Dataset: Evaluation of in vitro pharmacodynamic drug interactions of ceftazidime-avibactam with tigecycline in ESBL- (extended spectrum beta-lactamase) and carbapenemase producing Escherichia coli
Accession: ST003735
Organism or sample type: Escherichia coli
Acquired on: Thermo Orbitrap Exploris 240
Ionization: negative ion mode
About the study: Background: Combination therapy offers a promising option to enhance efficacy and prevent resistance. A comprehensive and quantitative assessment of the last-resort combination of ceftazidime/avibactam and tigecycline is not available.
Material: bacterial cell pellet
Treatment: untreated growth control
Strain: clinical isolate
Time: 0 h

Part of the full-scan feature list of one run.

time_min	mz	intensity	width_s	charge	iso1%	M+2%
3.11	185.5766	1.4e5	4	-	-	-
3.13	243.8996	2.2e6	11	-	-	-
3.13	245.8950	8.5e5	11	1	6	-
3.13	231.9437	1.3e5	12	-	-	-
3.14	159.8871	7.6e5	7	-	-	-
3.14	222.8744	5.1e5	8	-	-	-
3.14	226.8701	1.5e5	8	-	-	-
3.14	163.8823	1.4e5	7	-	-	-
3.14	223.7987	1.3e5	12	-	-	-
3.14	221.8008	1.3e5	12	-	-	-
3.15	198.9046	6.5e5	11	-	-	-
3.15	178.5688	1.2e5	6	-	-	-
3.16	161.9139	2.1e6	5	-	-	-
3.16	210.9501	1.9e6	7	1	13	2
3.16	240.9023	4.2e5	8	-	-	-
3.16	224.8714	4.2e5	8	-	-	-
3.16	225.9268	1.1e5	10	-	-	-
3.17	250.8920	2.0e6	8	-	-	-
3.17	249.8935	6.1e5	7	1	10	60
3.17	186.9060	4.2e5	6	-	-	-
3.17	161.8853	3.1e5	7	-	-	-
3.17	162.9140	2.4e5	7	1	15	-
3.17	253.8891	2.1e5	6	-	-	-
3.17	188.9042	2.0e5	6	-	-	-
3.17	62.9854	1.9e5	7	-	-	-
3.17	433.8473	1.2e5	12	-	-	-
3.17	417.8734	1.1e5	12	-	-	-
3.17	115.9209	1.1e5	6	-	-	-
3.17	247.8926	1.1e5	10	-	-	-
3.18	162.9402	2.9e5	11	-	-	-
3.20	61.0182	2.1e6	13	-	-	-
3.21	178.5689	1.4e5	6	-	-	-
3.21	358.1453	1.3e5	33	-	-	-
3.22	107.0365	2.9e5	4	-	-	-
3.22	145.0522	1.9e5	2	-	-	-
3.22	133.0522	1.5e5	4	-	-	-
3.23	132.0569	2.0e5	3	-	-	-
3.23	107.0446	2.0e5	3	-	-	-
3.23	157.0523	1.9e5	4	-	-	-
3.23	159.0679	1.9e5	4	-	-	-
